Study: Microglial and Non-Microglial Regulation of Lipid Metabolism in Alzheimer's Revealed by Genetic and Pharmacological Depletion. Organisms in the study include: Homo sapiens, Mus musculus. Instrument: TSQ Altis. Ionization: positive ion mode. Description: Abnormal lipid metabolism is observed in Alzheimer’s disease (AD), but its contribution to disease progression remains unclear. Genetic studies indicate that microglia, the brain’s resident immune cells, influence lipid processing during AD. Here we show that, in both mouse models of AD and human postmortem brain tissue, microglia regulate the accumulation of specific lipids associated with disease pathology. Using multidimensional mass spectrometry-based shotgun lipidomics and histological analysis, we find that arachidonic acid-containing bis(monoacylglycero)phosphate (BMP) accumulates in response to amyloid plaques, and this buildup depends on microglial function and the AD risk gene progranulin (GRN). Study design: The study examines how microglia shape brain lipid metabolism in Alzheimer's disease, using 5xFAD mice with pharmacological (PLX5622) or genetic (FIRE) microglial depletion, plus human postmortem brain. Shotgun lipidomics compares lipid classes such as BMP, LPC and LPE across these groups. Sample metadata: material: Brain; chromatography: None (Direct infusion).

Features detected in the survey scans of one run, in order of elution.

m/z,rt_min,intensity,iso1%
959.5,5.86,1.9e5,-
965.2,5.86,1.9e5,-
907.3,5.87,2.2e5,-
744.2,5.87,2.0e5,-
995.9,5.87,2.0e5,-
676.2,5.89,2.1e5,-
656.6,5.89,1.8e5,-
980.8,5.89,1.5e5,-
632.6,5.90,2.2e5,-
672.8,5.90,2.1e5,-
658.1,5.90,1.6e5,-
901.1,5.90,1.5e5,-
671.9,5.90,1.4e5,-
903.5,5.91,2.4e5,-
990.8,5.91,2.3e5,-
942.9,5.91,2.2e5,-
984.9,5.91,2.1e5,-
677.0,5.91,1.9e5,-
881.1,5.91,1.8e5,-
964.3,5.93,2.2e5,-
914.9,5.93,2.2e5,-
963.7,5.93,2.0e5,-
992.2,5.93,1.6e5,-
604.9,5.94,2.4e5,-
949.3,5.94,2.3e5,-
970.2,5.94,2.1e5,-
685.9,5.94,2.0e5,-
658.5,5.94,1.7e5,-
994.0,5.94,1.4e5,-
629.3,5.95,2.0e5,-
665.3,5.95,1.9e5,-
907.6,5.97,2.4e5,-
601.6,5.97,2.3e5,-
903.8,5.97,2.3e5,-
935.9,5.97,2.1e5,-
875.1,5.97,1.8e5,-
625.6,5.98,2.1e5,-
678.1,5.98,2.1e5,-
675.7,5.98,2.0e5,-
610.7,5.98,2.0e5,-
